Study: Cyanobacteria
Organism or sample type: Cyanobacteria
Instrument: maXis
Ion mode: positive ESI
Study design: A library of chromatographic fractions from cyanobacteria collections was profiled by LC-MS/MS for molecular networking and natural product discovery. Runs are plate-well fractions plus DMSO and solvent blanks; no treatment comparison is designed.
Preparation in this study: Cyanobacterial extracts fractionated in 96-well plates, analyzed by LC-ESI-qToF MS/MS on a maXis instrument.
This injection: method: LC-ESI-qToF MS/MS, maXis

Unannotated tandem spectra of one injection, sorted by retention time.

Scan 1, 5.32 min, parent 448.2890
| m/z | rel. int. |
|---|---|
| 91.9251 | 90 |
| 186.9176 | 79 |
| 195.1000 | 67 |
| 205.0817 | 79 |
| 215.0877 | 70 |
| 217.1064 | 86 |
| 219.0962 | 76 |
| 273.1013 | 67 |
| 281.0784 | 63 |
| 301.1607 | 65 |
| 311.0737 | 65 |
| 313.1622 | 76 |
| 319.3523 | 62 |
| 326.3575 | 83 |
| 335.9509 | 95 |
| 336.2555 | 78 |
| 339.3665 | 68 |
| 341.2352 | 70 |
| 351.0620 | 78 |
| 352.3534 | 90 |
| 358.8911 | 70 |
| 361.9969 | 86 |
| 364.3864 | 71 |
| 371.1493 | 62 |
| 373.1765 | 100 |
| 377.9202 | 75 |
| 427.3308 | 76 |
| 443.1281 | 63 |

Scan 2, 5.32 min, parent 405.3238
| m/z | rel. int. |
|---|---|
| 111.0424 | 92 |
| 117.0675 | 92 |
| 127.0359 | 84 |
| 142.0588 | 68 |
| 162.0867 | 65 |
| 173.2068 | 87 |
| 198.1333 | 63 |
| 199.0448 | 94 |
| 209.0653 | 74 |
| 214.9214 | 71 |
| 224.8991 | 66 |
| 276.2115 | 89 |
| 278.1200 | 85 |
| 292.9459 | 74 |
| 293.1362 | 94 |
| 295.1653 | 69 |
| 304.1313 | 65 |
| 333.1771 | 66 |
| 345.1396 | 76 |
| 348.3972 | 68 |
| 354.3136 | 61 |
| 358.1563 | 81 |
| 360.1930 | 65 |
| 366.2007 | 63 |
| 374.0882 | 100 |
| 374.2498 | 69 |
| 381.1577 | 66 |
| 385.2126 | 63 |

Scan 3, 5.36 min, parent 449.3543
| m/z | rel. int. |
|---|---|
| 111.0444 | 47 |
| 141.0547 | 42 |
| 156.0747 | 100 |
| 176.0691 | 43 |
| 206.1260 | 34 |
| 244.0480 | 33 |
| 294.9073 | 33 |
| 295.1467 | 42 |
| 298.1632 | 47 |
| 308.9919 | 41 |
| 336.2491 | 54 |
| 336.9106 | 32 |
| 337.1595 | 80 |
| 337.9306 | 43 |
| 348.8985 | 50 |
| 352.8687 | 36 |
| 354.7817 | 40 |
| 361.1186 | 38 |
| 371.1566 | 45 |
| 380.2370 | 33 |
| 388.9096 | 40 |
| 404.9906 | 44 |
| 409.3880 | 39 |
| 412.1671 | 35 |
| 412.2603 | 36 |
| 415.1057 | 50 |
| 428.0836 | 32 |
| 428.8498 | 47 |

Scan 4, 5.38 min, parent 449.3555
| m/z | rel. int. |
|---|---|
| 117.0653 | 43 |
| 122.0592 | 63 |
| 155.0673 | 42 |
| 155.9111 | 45 |
| 171.0136 | 43 |
| 172.0640 | 55 |
| 173.0810 | 49 |
| 175.1056 | 42 |
| 186.0886 | 94 |
| 199.0981 | 51 |
| 202.9241 | 58 |
| 216.9157 | 44 |
| 260.7752 | 45 |
| 263.8179 | 51 |
| 311.1192 | 51 |
| 321.9393 | 51 |
| 336.2608 | 43 |
| 337.1623 | 100 |
| 353.0259 | 52 |
| 371.9163 | 49 |
| 388.9169 | 51 |
| 405.2191 | 49 |
| 410.2060 | 45 |
| 411.8522 | 45 |
| 412.2436 | 74 |
| 420.1817 | 54 |
| 442.5290 | 43 |
| 449.3560 | 85 |

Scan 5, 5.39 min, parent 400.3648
| m/z | rel. int. |
|---|---|
| 113.0161 | 8 |
| 121.0616 | 14 |
| 135.1127 | 8 |
| 141.1257 | 8 |
| 165.0908 | 9 |
| 166.0942 | 10 |
| 210.1255 | 8 |
| 223.8913 | 8 |
| 233.1871 | 8 |
| 239.0928 | 8 |
| 245.1936 | 7 |
| 253.1444 | 7 |
| 271.1531 | 100 |
| 272.1591 | 16 |
| 275.1573 | 8 |
| 282.9699 | 10 |
| 315.9965 | 12 |
| 321.1078 | 7 |
| 336.8669 | 7 |
| 341.1358 | 9 |
| 353.2017 | 8 |
| 356.9330 | 8 |
| 359.8680 | 8 |
| 364.0899 | 8 |
| 367.4241 | 8 |
| 383.2778 | 39 |
| 384.2864 | 13 |
| 398.2484 | 12 |

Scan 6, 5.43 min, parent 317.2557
| m/z | rel. int. |
|---|---|
| 163.0709 | 29 |
| 199.1426 | 29 |
| 213.0954 | 34 |
| 240.9888 | 23 |
| 242.9266 | 30 |
| 271.1669 | 26 |
| 272.9033 | 35 |
| 276.9655 | 24 |
| 278.9015 | 16 |
| 289.8265 | 43 |
| 300.9597 | 30 |
| 303.2323 | 28 |
| 314.6777 | 26 |
| 314.9355 | 35 |
| 315.1886 | 25 |
| 315.2245 | 100 |

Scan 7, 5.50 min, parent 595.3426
| m/z | rel. int. |
|---|---|
| 175.1081 | 87 |
| 211.1536 | 80 |
| 235.0905 | 67 |
| 255.0921 | 75 |
| 273.0647 | 79 |
| 280.9212 | 77 |
| 304.1066 | 87 |
| 321.1682 | 77 |
| 327.1448 | 66 |
| 327.1880 | 66 |
| 361.2546 | 72 |
| 370.1334 | 77 |
| 386.0176 | 64 |
| 409.1825 | 77 |
| 469.3100 | 64 |
| 470.8504 | 77 |
| 524.9730 | 64 |
| 529.1444 | 67 |
| 537.0801 | 100 |
| 540.0083 | 66 |
| 540.5356 | 82 |
| 545.9395 | 75 |
| 547.0468 | 72 |
| 559.2868 | 80 |
| 592.3063 | 75 |
| 593.1736 | 67 |
| 593.3218 | 64 |
| 595.3373 | 84 |

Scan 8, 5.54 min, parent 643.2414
| m/z | rel. int. |
|---|---|
| 137.0904 | 53 |
| 156.9785 | 51 |
| 205.0440 | 55 |
| 235.0932 | 59 |
| 241.0317 | 100 |
| 296.0186 | 51 |
| 318.8535 | 69 |
| 321.2104 | 57 |
| 361.2348 | 96 |
| 380.1857 | 51 |
| 400.2615 | 53 |
| 401.0981 | 55 |
| 444.8754 | 47 |
| 460.8456 | 50 |
| 463.2198 | 61 |
| 465.1965 | 65 |
| 504.2418 | 80 |
| 517.8062 | 64 |
| 522.1533 | 49 |
| 528.9055 | 51 |
| 530.7837 | 68 |
| 545.1204 | 51 |
| 555.6207 | 72 |
| 559.7471 | 47 |
| 577.1368 | 47 |
| 592.0776 | 53 |
| 603.3265 | 50 |
| 640.3677 | 49 |

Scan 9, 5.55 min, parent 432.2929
| m/z | rel. int. |
|---|---|
| 115.8708 | 86 |
| 141.1655 | 84 |
| 191.1720 | 70 |
| 197.0277 | 56 |
| 201.9099 | 75 |
| 211.0057 | 59 |
| 225.0682 | 70 |
| 226.9513 | 57 |
| 246.1068 | 79 |
| 248.1749 | 62 |
| 255.1870 | 60 |
| 288.8209 | 78 |
| 292.1007 | 100 |
| 296.1042 | 57 |
| 314.8363 | 59 |
| 321.1248 | 94 |
| 337.8274 | 70 |
| 348.8345 | 60 |
| 349.3439 | 63 |
| 392.1408 | 71 |
| 395.2881 | 56 |
| 414.2375 | 67 |

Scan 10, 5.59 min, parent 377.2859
| m/z | rel. int. |
|---|---|
| 129.0517 | 64 |
| 137.0883 | 45 |
| 147.9416 | 45 |
| 166.0785 | 51 |
| 189.0839 | 52 |
| 201.1530 | 53 |
| 212.0248 | 57 |
| 221.0294 | 69 |
| 224.2007 | 49 |
| 247.0165 | 53 |
| 256.2248 | 45 |
| 257.1878 | 45 |
| 263.1165 | 78 |
| 281.1979 | 47 |
| 283.8607 | 44 |
| 295.0404 | 63 |
| 300.1317 | 53 |
| 301.2257 | 44 |
| 309.8913 | 45 |
| 311.1362 | 51 |
| 316.0278 | 66 |
| 324.8915 | 46 |
| 328.6762 | 49 |
| 332.2108 | 56 |
| 348.0590 | 46 |
| 370.2021 | 46 |
| 375.2464 | 100 |
| 375.6903 | 48 |

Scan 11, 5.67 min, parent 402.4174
| m/z | rel. int. |
|---|---|
| 91.8771 | 50 |
| 142.0553 | 80 |
| 155.0694 | 49 |
| 169.0357 | 50 |
| 171.0860 | 65 |
| 252.8651 | 54 |
| 256.9194 | 65 |
| 260.1450 | 55 |
| 260.9256 | 59 |
| 282.8854 | 65 |
| 283.2606 | 85 |
| 290.8368 | 55 |
| 292.1313 | 47 |
| 293.1348 | 100 |
| 314.9775 | 55 |
| 321.2354 | 49 |
| 324.1920 | 63 |
| 325.2392 | 55 |
| 328.8815 | 54 |
| 332.8781 | 50 |
| 333.8301 | 50 |
| 337.2131 | 58 |
| 338.2701 | 53 |
| 349.1430 | 66 |
| 353.2419 | 57 |
| 368.2055 | 50 |
| 384.2827 | 92 |
| 385.2821 | 50 |

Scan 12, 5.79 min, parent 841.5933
| m/z | rel. int. |
|---|---|
| 167.1523 | 1 |
| 200.1127 | 1 |
| 219.0956 | 2 |
| 320.1522 | 2 |
| 324.2031 | 2 |
| 357.2107 | 1 |
| 396.2513 | 3 |
| 413.1773 | 1 |
| 425.2055 | 1 |
| 432.1128 | 2 |
| 432.1733 | 2 |
| 432.2264 | 100 |
| 432.3264 | 2 |
| 432.9722 | 2 |
| 433.0923 | 2 |
| 433.2286 | 26 |
| 434.1217 | 1 |
| 434.2241 | 28 |
| 434.7812 | 1 |
| 435.2282 | 10 |
| 489.1578 | 2 |
| 549.9315 | 2 |
| 577.2952 | 1 |
| 623.4763 | 2 |
| 631.1375 | 1 |
| 658.9000 | 1 |
| 702.8323 | 1 |
| 748.7612 | 2 |

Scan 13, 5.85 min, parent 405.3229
| m/z | rel. int. |
|---|---|
| 157.0636 | 76 |
| 158.9598 | 64 |
| 183.0547 | 72 |
| 200.9555 | 72 |
| 207.0612 | 91 |
| 208.1336 | 64 |
| 229.0784 | 81 |
| 243.2060 | 67 |
| 250.0977 | 69 |
| 251.7717 | 83 |
| 301.0773 | 69 |
| 301.9377 | 66 |
| 309.8809 | 100 |
| 310.1647 | 62 |
| 316.0845 | 69 |
| 321.2180 | 81 |
| 322.8716 | 85 |
| 327.1375 | 81 |
| 334.6930 | 72 |
| 342.6809 | 66 |
| 345.1537 | 62 |
| 364.0704 | 86 |
| 378.2252 | 60 |
| 387.2527 | 93 |
| 388.7006 | 67 |
| 390.3188 | 72 |
| 402.3573 | 60 |

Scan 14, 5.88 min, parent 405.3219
| m/z | rel. int. |
|---|---|
| 140.1131 | 68 |
| 142.0420 | 76 |
| 153.0416 | 71 |
| 155.0696 | 80 |
| 158.9624 | 68 |
| 215.0348 | 73 |
| 219.0693 | 69 |
| 252.9953 | 75 |
| 267.1283 | 83 |
| 269.1161 | 78 |
| 282.0430 | 98 |
| 287.9021 | 85 |
| 295.1328 | 83 |
| 298.9087 | 78 |
| 303.8254 | 100 |
| 303.9607 | 85 |
| 310.9047 | 76 |
| 325.9112 | 78 |
| 346.6602 | 73 |
| 353.8936 | 69 |
| 356.0571 | 93 |
| 364.0667 | 71 |
| 364.4009 | 81 |
| 372.9182 | 91 |
| 375.2123 | 73 |
| 376.2076 | 83 |
| 387.3560 | 88 |
| 403.2470 | 80 |

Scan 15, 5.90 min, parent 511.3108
| m/z | rel. int. |
|---|---|
| 111.0441 | 43 |
| 140.1554 | 37 |
| 214.9151 | 34 |
| 279.1060 | 31 |
| 326.7955 | 39 |
| 331.0220 | 34 |
| 345.2978 | 36 |
| 359.2032 | 34 |
| 363.0267 | 39 |
| 366.8514 | 34 |
| 380.0929 | 36 |
| 385.2435 | 35 |
| 400.2380 | 32 |
| 414.1791 | 100 |
| 415.1816 | 34 |
| 416.1711 | 43 |
| 431.1934 | 32 |
| 432.8381 | 31 |
| 438.9059 | 33 |
| 455.8397 | 31 |
| 459.3647 | 32 |
| 465.2484 | 31 |
| 467.2940 | 31 |
| 479.5265 | 47 |
| 498.4271 | 42 |
| 508.3351 | 32 |
| 509.2754 | 49 |
| 509.3677 | 31 |

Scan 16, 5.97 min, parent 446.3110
| m/z | rel. int. |
|---|---|
| 148.1135 | 11 |
| 149.0985 | 12 |
| 162.0954 | 11 |
| 214.1834 | 10 |
| 237.1056 | 10 |
| 243.9389 | 10 |
| 245.1402 | 12 |
| 265.1024 | 11 |
| 273.8412 | 13 |
| 277.1345 | 10 |
| 290.0028 | 11 |
| 293.9441 | 11 |
| 315.0874 | 11 |
| 341.1463 | 10 |
| 343.2226 | 11 |
| 350.8822 | 10 |
| 355.2275 | 10 |
| 378.0626 | 11 |
| 380.8732 | 12 |
| 390.2007 | 11 |
| 404.0455 | 12 |
| 405.4388 | 10 |
| 411.2702 | 21 |
| 413.2097 | 11 |
| 416.2860 | 13 |
| 420.1932 | 10 |
| 443.2996 | 10 |
| 444.3091 | 100 |

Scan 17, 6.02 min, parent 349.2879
| m/z | rel. int. |
|---|---|
| 101.0197 | 92 |
| 122.0392 | 73 |
| 145.0198 | 100 |
| 202.0826 | 67 |
| 251.1593 | 77 |
| 269.9458 | 73 |
| 282.8957 | 73 |
| 284.8808 | 77 |
| 285.1328 | 88 |
| 288.1653 | 71 |
| 305.1622 | 79 |
| 313.6758 | 77 |
| 320.9182 | 67 |
| 324.1242 | 75 |
| 332.0147 | 94 |

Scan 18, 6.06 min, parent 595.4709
| m/z | rel. int. |
|---|---|
| 127.0449 | 68 |
| 135.1585 | 71 |
| 171.0573 | 63 |
| 178.1308 | 100 |
| 214.1132 | 63 |
| 216.0922 | 79 |
| 223.0903 | 63 |
| 301.1493 | 68 |
| 352.2587 | 73 |
| 357.9968 | 77 |
| 364.6776 | 86 |
| 367.2704 | 73 |
| 379.1618 | 80 |
| 381.1913 | 70 |
| 387.0028 | 73 |
| 433.2616 | 70 |
| 458.8226 | 66 |
| 469.9645 | 82 |
| 511.0883 | 64 |
| 518.0003 | 64 |
| 533.3037 | 64 |
| 536.9453 | 64 |
| 554.1017 | 77 |
| 564.3566 | 96 |
| 572.2417 | 82 |
| 577.1279 | 75 |
| 580.0856 | 66 |
| 593.3177 | 80 |

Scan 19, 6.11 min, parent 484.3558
| m/z | rel. int. |
|---|---|
| 117.0606 | 9 |
| 123.0459 | 8 |
| 136.1135 | 9 |
| 137.0788 | 9 |
| 138.0919 | 9 |
| 146.0280 | 8 |
| 147.0809 | 11 |
| 151.0829 | 9 |
| 161.0608 | 8 |
| 179.0732 | 13 |
| 186.1423 | 9 |
| 190.1716 | 8 |
| 199.0301 | 9 |
| 238.2190 | 10 |
| 246.0853 | 21 |
| 249.0912 | 8 |
| 332.0870 | 8 |
| 336.2526 | 8 |
| 375.4430 | 10 |
| 388.3469 | 8 |
| 403.0335 | 8 |
| 412.8331 | 8 |
| 426.1781 | 8 |
| 447.0692 | 8 |
| 452.2559 | 100 |
| 453.2629 | 23 |
| 454.2510 | 23 |
| 481.2385 | 8 |

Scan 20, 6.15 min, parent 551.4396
| m/z | rel. int. |
|---|---|
| 100.0777 | 34 |
| 133.0865 | 31 |
| 143.0611 | 29 |
| 188.0670 | 32 |
| 194.0749 | 29 |
| 202.0768 | 30 |
| 204.0591 | 50 |
| 219.1072 | 31 |
| 224.2332 | 43 |
| 225.0804 | 35 |
| 226.9503 | 38 |
| 235.1267 | 49 |
| 241.1275 | 44 |
| 295.1802 | 52 |
| 308.1940 | 36 |
| 326.3276 | 33 |
| 331.1375 | 31 |
| 335.1914 | 32 |
| 387.3984 | 34 |
| 387.7157 | 30 |
| 405.1538 | 32 |
| 425.2274 | 47 |
| 458.8097 | 39 |
| 461.0420 | 34 |
| 465.2391 | 100 |
| 490.2495 | 34 |
| 512.3584 | 39 |
| 536.4428 | 30 |

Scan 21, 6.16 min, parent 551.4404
| m/z | rel. int. |
|---|---|
| 137.0625 | 74 |
| 158.9621 | 67 |
| 171.0547 | 69 |
| 177.0726 | 93 |
| 186.0799 | 69 |
| 198.9768 | 96 |
| 230.1184 | 81 |
| 243.0691 | 67 |
| 259.1701 | 78 |
| 289.0272 | 69 |
| 302.0791 | 76 |
| 316.1336 | 100 |
| 334.1975 | 76 |
| 340.8445 | 84 |
| 383.3392 | 76 |
| 396.2105 | 84 |
| 397.1539 | 78 |
| 411.6815 | 71 |
| 412.8452 | 69 |
| 425.2142 | 79 |
| 435.6677 | 79 |
| 449.8339 | 71 |
| 465.2493 | 88 |
| 474.3409 | 71 |
| 503.7636 | 84 |
| 518.2360 | 76 |
| 527.4829 | 84 |
| 549.2913 | 76 |

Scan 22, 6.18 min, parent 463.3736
| m/z | rel. int. |
|---|---|
| 109.1003 | 39 |
| 147.0810 | 32 |
| 152.0681 | 42 |
| 159.1128 | 49 |
| 188.0590 | 45 |
| 195.1217 | 42 |
| 201.1557 | 35 |
| 240.1367 | 43 |
| 244.1005 | 45 |
| 279.1292 | 36 |
| 302.7716 | 39 |
| 310.9712 | 42 |
| 317.8985 | 56 |
| 337.2024 | 36 |
| 345.1313 | 35 |
| 355.4037 | 32 |
| 377.1939 | 54 |
| 384.2324 | 42 |
| 388.0885 | 42 |
| 418.4407 | 38 |
| 431.2760 | 35 |
| 431.9623 | 39 |
| 436.2581 | 32 |
| 446.3125 | 32 |
| 453.7515 | 37 |
| 459.2964 | 34 |
| 461.2109 | 33 |
| 461.2852 | 100 |

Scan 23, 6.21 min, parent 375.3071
| m/z | rel. int. |
|---|---|
| 85.9848 | 88 |
| 105.0685 | 87 |
| 112.1248 | 82 |
| 120.0576 | 75 |
| 135.9975 | 82 |
| 180.1260 | 83 |
| 220.9317 | 65 |
| 249.0571 | 67 |
| 249.1071 | 100 |
| 250.1164 | 67 |
| 263.1237 | 72 |
| 299.2324 | 70 |
| 303.0833 | 73 |
| 304.8633 | 65 |
| 307.0843 | 87 |
| 311.8526 | 97 |
| 312.9003 | 75 |
| 314.7023 | 68 |
| 333.9104 | 73 |
| 337.8788 | 73 |
| 352.2254 | 68 |
| 353.1897 | 78 |
| 353.4067 | 92 |
| 359.3050 | 68 |
| 365.0543 | 85 |
| 368.6718 | 73 |
| 373.1370 | 68 |
| 373.2371 | 68 |

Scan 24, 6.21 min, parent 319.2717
| m/z | rel. int. |
|---|---|
| 120.9358 | 40 |
| 128.0655 | 36 |
| 195.1356 | 38 |
| 197.9704 | 50 |
| 215.2652 | 47 |
| 223.0370 | 34 |
| 229.0902 | 38 |
| 250.1069 | 38 |
| 277.9301 | 35 |
| 299.8937 | 48 |
| 317.2044 | 100 |

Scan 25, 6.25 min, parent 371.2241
| m/z | rel. int. |
|---|---|
| 93.0674 | 68 |
| 121.0693 | 50 |
| 134.1562 | 54 |
| 154.0574 | 65 |
| 160.0706 | 71 |
| 193.0172 | 65 |
| 214.9206 | 74 |
| 218.0979 | 61 |
| 227.1279 | 100 |
| 228.1380 | 36 |
| 229.1443 | 49 |
| 235.8658 | 69 |
| 258.2737 | 67 |
| 292.9414 | 88 |
| 305.2146 | 57 |
| 307.1991 | 49 |
| 337.1071 | 74 |
| 337.8675 | 65 |
| 342.6841 | 92 |
| 351.2808 | 62 |
| 369.2834 | 67 |

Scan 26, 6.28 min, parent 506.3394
| m/z | rel. int. |
|---|---|
| 122.0611 | 3 |
| 123.0768 | 3 |
| 136.0764 | 3 |
| 138.0873 | 3 |
| 150.0929 | 5 |
| 151.9968 | 3 |
| 155.0644 | 3 |
| 163.1064 | 4 |
| 164.0703 | 3 |
| 164.1052 | 11 |
| 166.0847 | 5 |
| 171.1173 | 3 |
| 192.1016 | 13 |
| 197.9675 | 3 |
| 247.1320 | 3 |
| 267.1247 | 3 |
| 354.8896 | 3 |
| 359.9388 | 3 |
| 384.4740 | 3 |
| 410.1284 | 3 |
| 421.2259 | 3 |
| 425.7018 | 3 |
| 434.2495 | 3 |
| 435.2596 | 3 |
| 436.0791 | 3 |
| 442.2851 | 3 |
| 444.2155 | 4 |
| 504.2473 | 100 |

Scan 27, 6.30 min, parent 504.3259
| m/z | rel. int. |
|---|---|
| 136.1067 | 42 |
| 138.0915 | 53 |
| 192.1017 | 95 |
| 212.1349 | 44 |
| 232.0844 | 54 |
| 241.0258 | 48 |
| 279.1326 | 43 |
| 282.1164 | 52 |
| 297.2769 | 50 |
| 318.8467 | 47 |
| 345.1018 | 50 |
| 348.1921 | 45 |
| 362.2839 | 58 |
| 373.1026 | 52 |
| 375.0271 | 44 |
| 388.4183 | 53 |
| 398.0274 | 43 |
| 398.2538 | 52 |
| 399.8082 | 58 |
| 415.2350 | 48 |
| 419.4022 | 50 |
| 424.9142 | 51 |
| 430.0247 | 56 |
| 434.2377 | 100 |
| 441.7625 | 56 |
| 442.8340 | 48 |
| 444.2286 | 63 |
| 485.7375 | 47 |

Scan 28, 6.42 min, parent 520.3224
| m/z | rel. int. |
|---|---|
| 109.1004 | 58 |
| 197.0476 | 67 |
| 201.0374 | 56 |
| 238.1212 | 69 |
| 241.1218 | 57 |
| 241.9785 | 54 |
| 246.0948 | 56 |
| 303.1875 | 83 |
| 327.9336 | 60 |
| 328.1319 | 68 |
| 330.1321 | 56 |
| 335.1994 | 57 |
| 357.2110 | 64 |
| 365.1840 | 65 |
| 389.3837 | 56 |
| 390.8342 | 58 |
| 411.6822 | 72 |
| 415.6896 | 63 |
| 432.2174 | 72 |
| 465.1415 | 64 |
| 485.8450 | 63 |
| 493.1056 | 54 |
| 512.0937 | 58 |
| 517.3040 | 60 |
| 517.3608 | 65 |
| 518.2039 | 74 |
| 518.3701 | 100 |
| 518.5677 | 57 |

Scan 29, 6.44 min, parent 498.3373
| m/z | rel. int. |
|---|---|
| 105.0903 | 5 |
| 126.0978 | 6 |
| 146.0558 | 6 |
| 150.8432 | 5 |
| 155.0253 | 11 |
| 164.0681 | 8 |
| 165.0542 | 5 |
| 172.0451 | 9 |
| 183.0207 | 10 |
| 184.0870 | 5 |
| 200.0431 | 10 |
| 201.0319 | 5 |
| 235.1540 | 5 |
| 236.1938 | 5 |
| 238.0745 | 6 |
| 243.0420 | 5 |
| 356.1233 | 5 |
| 361.6812 | 5 |
| 362.9161 | 7 |
| 370.2349 | 13 |
| 378.2120 | 6 |
| 381.2173 | 9 |
| 406.2231 | 5 |
| 466.2354 | 100 |
| 467.2366 | 36 |
| 468.2327 | 41 |
| 469.2293 | 12 |
| 495.5617 | 6 |

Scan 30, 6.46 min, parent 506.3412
| m/z | rel. int. |
|---|---|
| 148.0695 | 11 |
| 164.1044 | 24 |
| 180.0001 | 14 |
| 185.1090 | 12 |
| 192.1010 | 38 |
| 193.1116 | 13 |
| 201.1243 | 12 |
| 238.0989 | 14 |
| 247.0932 | 14 |
| 271.7368 | 14 |
| 296.0695 | 14 |
| 303.1069 | 13 |
| 318.8708 | 11 |
| 350.8665 | 11 |
| 393.3195 | 12 |
| 394.8841 | 16 |
| 398.1098 | 12 |
| 398.3163 | 13 |
| 416.8374 | 14 |
| 442.3639 | 13 |
| 443.3523 | 13 |
| 444.8202 | 12 |
| 480.9821 | 13 |
| 495.3649 | 12 |
| 503.9104 | 11 |
| 504.2484 | 78 |
| 504.2811 | 100 |
| 504.5450 | 13 |

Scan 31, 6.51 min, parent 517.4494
| m/z | rel. int. |
|---|---|
| 145.0678 | 95 |
| 156.0525 | 81 |
| 165.0849 | 67 |
| 165.9990 | 84 |
| 180.8961 | 62 |
| 199.1792 | 72 |
| 215.1135 | 60 |
| 228.1995 | 71 |
| 296.9543 | 83 |
| 341.1940 | 72 |
| 424.7911 | 79 |
| 431.3835 | 67 |
| 438.2057 | 62 |
| 453.1624 | 79 |
| 475.0352 | 66 |
| 475.2998 | 64 |
| 480.0845 | 100 |
| 483.0368 | 81 |
| 485.3052 | 64 |
| 493.1803 | 66 |
| 499.8855 | 69 |
| 515.3185 | 52 |

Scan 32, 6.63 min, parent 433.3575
| m/z | rel. int. |
|---|---|
| 133.9858 | 74 |
| 149.0157 | 49 |
| 155.0620 | 53 |
| 171.0626 | 49 |
| 186.1261 | 71 |
| 214.1162 | 58 |
| 226.9543 | 100 |
| 246.0881 | 48 |
| 259.1381 | 67 |
| 280.8807 | 77 |
| 292.9006 | 70 |
| 293.1338 | 47 |
| 295.1290 | 49 |
| 311.8419 | 58 |
| 322.8676 | 59 |
| 339.0319 | 60 |
| 353.4102 | 86 |
| 362.9165 | 92 |
| 363.2919 | 48 |
| 376.8983 | 52 |
| 399.9431 | 77 |
| 430.3173 | 63 |
| 431.2757 | 73 |
| 431.3376 | 64 |
| 431.7841 | 67 |

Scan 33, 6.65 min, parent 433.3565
| m/z | rel. int. |
|---|---|
| 90.9808 | 77 |
| 136.0718 | 70 |
| 143.1374 | 89 |
| 149.0960 | 72 |
| 171.0627 | 75 |
| 226.9487 | 83 |
| 228.0011 | 75 |
| 241.9381 | 72 |
| 248.8590 | 72 |
| 273.8477 | 91 |
| 293.1282 | 83 |
| 294.1496 | 70 |
| 312.3027 | 77 |
| 325.2215 | 92 |
| 328.0703 | 89 |
| 331.2283 | 75 |
| 356.4024 | 74 |
| 370.3092 | 72 |
| 377.2696 | 72 |
| 380.2015 | 72 |
| 394.3591 | 100 |
| 394.6516 | 70 |
| 400.3296 | 70 |
| 415.2551 | 77 |
| 422.8572 | 70 |
| 431.2901 | 70 |
| 431.3480 | 77 |
| 433.3615 | 77 |

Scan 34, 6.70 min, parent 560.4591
| m/z | rel. int. |
|---|---|
| 108.0365 | 30 |
| 135.0522 | 30 |
| 178.1267 | 33 |
| 190.0153 | 32 |
| 192.1308 | 31 |
| 206.1499 | 38 |
| 214.0114 | 31 |
| 215.1425 | 39 |
| 219.1338 | 30 |
| 221.0707 | 31 |
| 232.0972 | 41 |
| 255.1522 | 41 |
| 263.1227 | 34 |
| 335.2244 | 35 |
| 348.2867 | 100 |
| 349.2832 | 49 |
| 367.1295 | 32 |
| 371.6890 | 33 |
| 439.1225 | 34 |
| 451.3296 | 31 |
| 462.9758 | 36 |
| 497.9160 | 31 |
| 499.5382 | 40 |
| 515.1374 | 32 |
| 515.7338 | 31 |
| 527.7391 | 31 |
| 557.3550 | 30 |
| 558.7496 | 31 |

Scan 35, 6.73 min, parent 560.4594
| m/z | rel. int. |
|---|---|
| 109.0484 | 40 |
| 158.9623 | 44 |
| 178.1284 | 49 |
| 206.1457 | 38 |
| 218.0600 | 43 |
| 220.9303 | 100 |
| 235.0751 | 44 |
| 288.9148 | 49 |
| 293.1638 | 39 |
| 302.8721 | 36 |
| 316.2578 | 37 |
| 325.2001 | 40 |
| 332.2978 | 43 |
| 337.2062 | 37 |
| 348.2874 | 47 |
| 349.1754 | 36 |
| 413.4444 | 40 |
| 414.1570 | 50 |
| 444.8423 | 49 |
| 446.1571 | 43 |
| 491.2773 | 37 |
| 493.8436 | 38 |
| 497.8453 | 39 |
| 506.3494 | 36 |
| 517.0865 | 40 |
| 550.8093 | 36 |
| 558.3831 | 36 |
| 560.4601 | 37 |

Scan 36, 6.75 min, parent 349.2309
| m/z | rel. int. |
|---|---|
| 71.9545 | 49 |
| 121.1000 | 48 |
| 135.1078 | 66 |
| 139.1136 | 68 |
| 156.1395 | 51 |
| 213.7961 | 70 |
| 220.1279 | 70 |
| 233.0442 | 52 |
| 235.2002 | 55 |
| 251.0931 | 64 |
| 264.8949 | 62 |
| 265.1638 | 70 |
| 267.1184 | 53 |
| 268.1928 | 49 |
| 270.3181 | 63 |
| 270.9081 | 63 |
| 271.1636 | 63 |
| 302.8928 | 52 |
| 306.3036 | 48 |
| 309.2154 | 56 |
| 320.8969 | 79 |
| 333.2731 | 100 |
| 347.1791 | 36 |
| 347.2752 | 58 |

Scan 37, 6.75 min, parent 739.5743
| m/z | rel. int. |
|---|---|
| 135.0893 | 27 |
| 149.0182 | 23 |
| 149.0960 | 20 |
| 184.1332 | 23 |
| 226.9474 | 19 |
| 234.1156 | 19 |
| 243.1996 | 19 |
| 284.8304 | 26 |
| 288.1653 | 23 |
| 301.1427 | 20 |
| 311.2590 | 20 |
| 379.2204 | 23 |
| 391.1998 | 20 |
| 396.1198 | 19 |
| 423.0823 | 22 |
| 472.1075 | 24 |
| 492.2967 | 21 |
| 530.3274 | 23 |
| 612.3580 | 20 |
| 626.3804 | 100 |
| 627.3723 | 37 |
| 637.4378 | 20 |
| 641.8773 | 23 |
| 643.2394 | 20 |
| 665.7426 | 19 |
| 666.9191 | 19 |
| 675.7522 | 19 |
| 679.6845 | 19 |

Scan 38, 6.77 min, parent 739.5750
| m/z | rel. int. |
|---|---|
| 111.1178 | 16 |
| 121.0610 | 15 |
| 149.0257 | 14 |
| 172.1168 | 17 |
| 224.1562 | 14 |
| 288.1695 | 14 |
| 323.1937 | 16 |
| 366.0899 | 13 |
| 368.0956 | 15 |
| 389.2739 | 14 |
| 390.2562 | 14 |
| 423.1893 | 15 |
| 441.3155 | 14 |
| 465.2919 | 13 |
| 479.0042 | 14 |
| 483.8031 | 14 |
| 489.2024 | 17 |
| 555.2466 | 14 |
| 580.7438 | 16 |
| 612.3641 | 16 |
| 614.3705 | 14 |
| 620.3106 | 15 |
| 626.3788 | 100 |
| 627.3817 | 66 |
| 629.3945 | 14 |
| 639.4131 | 13 |
| 664.2295 | 14 |
| 737.4958 | 16 |

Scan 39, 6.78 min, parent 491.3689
| m/z | rel. int. |
|---|---|
| 149.0160 | 79 |
| 149.0962 | 72 |
| 168.0362 | 62 |
| 213.0870 | 74 |
| 215.0379 | 83 |
| 244.0977 | 91 |
| 254.8793 | 88 |
| 258.8856 | 66 |
| 267.2098 | 74 |
| 320.3093 | 66 |
| 325.1681 | 88 |
| 390.1894 | 81 |
| 393.8381 | 69 |
| 396.1877 | 76 |
| 415.1705 | 71 |
| 415.8602 | 60 |
| 417.2534 | 66 |
| 419.2640 | 71 |
| 442.1822 | 57 |
| 445.0779 | 62 |
| 445.1744 | 60 |
| 462.2104 | 62 |
| 467.8583 | 76 |
| 472.1426 | 74 |
| 488.2895 | 64 |
| 488.3532 | 79 |
| 488.8459 | 100 |
| 489.2534 | 91 |

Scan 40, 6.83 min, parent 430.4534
| m/z | rel. int. |
|---|---|
| 127.0361 | 20 |
| 186.9144 | 23 |
| 198.0208 | 20 |
| 217.1380 | 24 |
| 226.9625 | 25 |
| 293.1449 | 26 |
| 311.2962 | 100 |
| 311.3362 | 23 |
| 312.3007 | 59 |
| 315.1508 | 19 |
| 359.1390 | 24 |
| 393.2650 | 25 |
| 411.3063 | 21 |
| 413.2783 | 25 |
| 417.2283 | 20 |

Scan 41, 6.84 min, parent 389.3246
| m/z | rel. int. |
|---|---|
| 88.0214 | 40 |
| 120.0972 | 50 |
| 155.1096 | 43 |
| 214.0995 | 38 |
| 235.0997 | 34 |
| 259.1518 | 36 |
| 275.1938 | 35 |
| 277.8546 | 38 |
| 288.2472 | 38 |
| 295.1984 | 35 |
| 303.1881 | 35 |
| 309.2057 | 34 |
| 315.1801 | 40 |
| 316.1717 | 38 |
| 321.2329 | 35 |
| 329.1787 | 39 |
| 349.1855 | 45 |
| 357.1552 | 35 |
| 370.8925 | 39 |
| 371.7094 | 41 |
| 381.1694 | 34 |
| 385.2864 | 34 |
| 387.2498 | 48 |
| 387.2900 | 100 |
| 387.7405 | 44 |
| 389.3197 | 49 |

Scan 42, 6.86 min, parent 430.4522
| m/z | rel. int. |
|---|---|
| 56.0346 | 55 |
| 104.9970 | 29 |
| 123.1082 | 38 |
| 140.0545 | 52 |
| 145.1065 | 33 |
| 158.9602 | 40 |
| 177.1050 | 37 |
| 212.2050 | 43 |
| 215.1783 | 40 |
| 226.9504 | 57 |
| 257.0799 | 38 |
| 293.1435 | 34 |
| 308.1428 | 33 |
| 309.1497 | 33 |
| 311.2956 | 100 |
| 312.2935 | 37 |
| 312.9184 | 45 |
| 321.2365 | 40 |
| 333.1626 | 29 |
| 347.1502 | 48 |
| 355.2171 | 38 |
| 362.9215 | 30 |
| 372.8806 | 39 |
| 382.9082 | 40 |
| 385.8658 | 36 |
| 392.1580 | 38 |
| 427.2322 | 39 |

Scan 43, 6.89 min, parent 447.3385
| m/z | rel. int. |
|---|---|
| 123.1125 | 57 |
| 149.0186 | 59 |
| 165.0264 | 56 |
| 194.9054 | 73 |
| 241.1746 | 60 |
| 244.0357 | 64 |
| 261.1643 | 59 |
| 286.0718 | 56 |
| 292.1288 | 75 |
| 319.1388 | 60 |
| 324.8491 | 56 |
| 332.2222 | 59 |
| 336.1515 | 61 |
| 341.1432 | 67 |
| 354.8644 | 67 |
| 363.0806 | 100 |
| 366.2730 | 73 |
| 374.1804 | 59 |
| 386.3505 | 60 |
| 388.8974 | 57 |
| 393.3568 | 59 |
| 397.7622 | 57 |
| 404.8107 | 75 |
| 409.0944 | 60 |
| 418.3195 | 59 |
| 425.9864 | 61 |
| 427.3553 | 84 |
| 431.0826 | 57 |

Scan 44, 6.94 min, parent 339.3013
| m/z | rel. int. |
|---|---|
| 119.0196 | 46 |
| 126.9777 | 38 |
| 139.1299 | 45 |
| 148.0746 | 40 |
| 149.0959 | 53 |
| 162.9717 | 49 |
| 196.1101 | 100 |
| 199.1646 | 37 |
| 206.9779 | 52 |
| 214.1249 | 54 |
| 226.0160 | 44 |
| 235.1512 | 82 |
| 247.9524 | 51 |
| 250.9385 | 39 |
| 258.2802 | 49 |
| 260.0713 | 49 |
| 304.1477 | 46 |
| 310.0487 | 40 |
| 321.3104 | 37 |
| 323.9843 | 47 |
| 337.1606 | 48 |
| 337.1982 | 84 |
| 337.2698 | 35 |
| 339.3032 | 43 |

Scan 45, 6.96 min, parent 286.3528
| m/z | rel. int. |
|---|---|
| 99.0432 | 21 |
| 130.9988 | 20 |
| 144.1032 | 26 |
| 166.8643 | 20 |
| 187.1704 | 21 |
| 205.1925 | 20 |
| 219.2195 | 22 |
| 220.9318 | 19 |
| 224.0458 | 21 |
| 226.0940 | 19 |
| 237.0688 | 29 |
| 244.1006 | 29 |
| 248.1000 | 27 |
| 249.8617 | 22 |
| 259.2345 | 19 |
| 261.1253 | 22 |
| 267.8736 | 26 |
| 267.8964 | 25 |
| 268.3024 | 20 |
| 269.2206 | 20 |
| 284.2990 | 25 |
| 284.3307 | 100 |

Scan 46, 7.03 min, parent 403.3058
| m/z | rel. int. |
|---|---|
| 163.1065 | 48 |
| 196.1544 | 46 |
| 228.2386 | 71 |
| 242.9141 | 46 |
| 255.2158 | 55 |
| 265.9584 | 49 |
| 277.1377 | 50 |
| 281.1774 | 52 |
| 283.2607 | 49 |
| 284.2631 | 48 |
| 293.1597 | 55 |
| 297.6955 | 63 |
| 299.1945 | 100 |
| 309.0964 | 57 |
| 325.2000 | 46 |
| 335.1225 | 62 |
| 335.1990 | 52 |
| 342.2225 | 67 |
| 343.1819 | 58 |
| 358.0311 | 52 |
| 360.9517 | 67 |
| 375.3200 | 57 |
| 379.2354 | 49 |
| 380.1821 | 62 |
| 380.2325 | 48 |
| 390.7708 | 56 |
| 400.4091 | 54 |
| 401.2581 | 92 |

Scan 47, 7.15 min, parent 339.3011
| m/z | rel. int. |
|---|---|
| 95.0867 | 70 |
| 97.0706 | 58 |
| 98.0594 | 51 |
| 142.1535 | 52 |
| 176.8585 | 69 |
| 195.0607 | 49 |
| 197.9482 | 52 |
| 199.9299 | 68 |
| 223.0105 | 94 |
| 227.2147 | 61 |
| 232.8500 | 51 |
| 239.2219 | 59 |
| 239.7917 | 55 |
| 240.2387 | 54 |
| 259.2699 | 52 |
| 269.1064 | 70 |
| 271.0132 | 51 |
| 277.0750 | 61 |
| 279.8681 | 59 |
| 295.0748 | 65 |
| 298.6718 | 70 |
| 320.3002 | 100 |
| 330.1646 | 56 |
| 336.3262 | 56 |
| 336.7424 | 56 |
| 337.1006 | 49 |
| 337.1698 | 51 |
| 337.2316 | 62 |

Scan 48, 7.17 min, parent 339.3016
| m/z | rel. int. |
|---|---|
| 105.8837 | 76 |
| 199.1708 | 80 |
| 209.1484 | 94 |
| 222.9271 | 76 |
| 225.1404 | 91 |
| 229.1084 | 64 |
| 236.2086 | 65 |
| 244.9938 | 71 |
| 247.1510 | 73 |
| 263.1230 | 64 |
| 264.9101 | 100 |
| 272.9034 | 67 |
| 273.1369 | 71 |
| 273.9565 | 85 |
| 289.7013 | 64 |
| 301.1670 | 75 |
| 301.2810 | 65 |
| 304.8982 | 71 |
| 317.2036 | 67 |
| 320.3090 | 94 |
| 337.1514 | 76 |
| 337.2234 | 78 |

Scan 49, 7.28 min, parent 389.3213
| m/z | rel. int. |
|---|---|
| 108.0409 | 15 |
| 137.0753 | 26 |
| 157.0788 | 13 |
| 160.9157 | 14 |
| 164.1048 | 18 |
| 176.9408 | 14 |
| 179.1235 | 15 |
| 190.0625 | 13 |
| 207.1611 | 15 |
| 220.1648 | 15 |
| 221.1711 | 100 |
| 221.2666 | 15 |
| 222.1813 | 20 |
| 236.1634 | 25 |
| 238.1764 | 13 |
| 239.1206 | 17 |
| 248.1662 | 16 |
| 248.1947 | 14 |
| 250.1782 | 30 |
| 262.1695 | 13 |
| 290.2046 | 23 |
| 309.2266 | 16 |
| 329.8252 | 13 |
| 342.1438 | 17 |
| 355.1569 | 12 |
| 371.9394 | 16 |
| 374.3002 | 28 |
| 387.2664 | 16 |

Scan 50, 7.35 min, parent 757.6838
| m/z | rel. int. |
|---|---|
| 48.0561 | 7 |
| 109.0673 | 7 |
| 150.0821 | 8 |
| 151.1837 | 9 |
| 167.1938 | 7 |
| 192.1258 | 8 |
| 214.1750 | 8 |
| 242.2088 | 7 |
| 259.9628 | 7 |
| 262.1743 | 34 |
| 263.1835 | 13 |
| 288.9164 | 7 |
| 362.1293 | 7 |
| 388.2458 | 37 |
| 389.2448 | 11 |
| 390.2480 | 8 |
| 392.3095 | 100 |
| 392.8714 | 7 |
| 393.3208 | 17 |
| 403.2625 | 9 |
| 425.2556 | 7 |
| 463.7952 | 8 |
| 590.7531 | 7 |
| 673.7426 | 7 |
| 677.1925 | 8 |
| 688.2948 | 8 |
| 738.8391 | 7 |
| 754.5033 | 7 |

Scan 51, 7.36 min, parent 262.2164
| m/z | rel. int. |
|---|---|
| 101.9481 | 62 |
| 134.8698 | 65 |
| 135.0501 | 44 |
| 146.9581 | 48 |
| 150.0211 | 45 |
| 162.9746 | 100 |
| 194.8413 | 62 |
| 211.1536 | 54 |
| 241.0693 | 51 |
| 258.3063 | 51 |
| 260.0107 | 48 |
| 260.2868 | 45 |
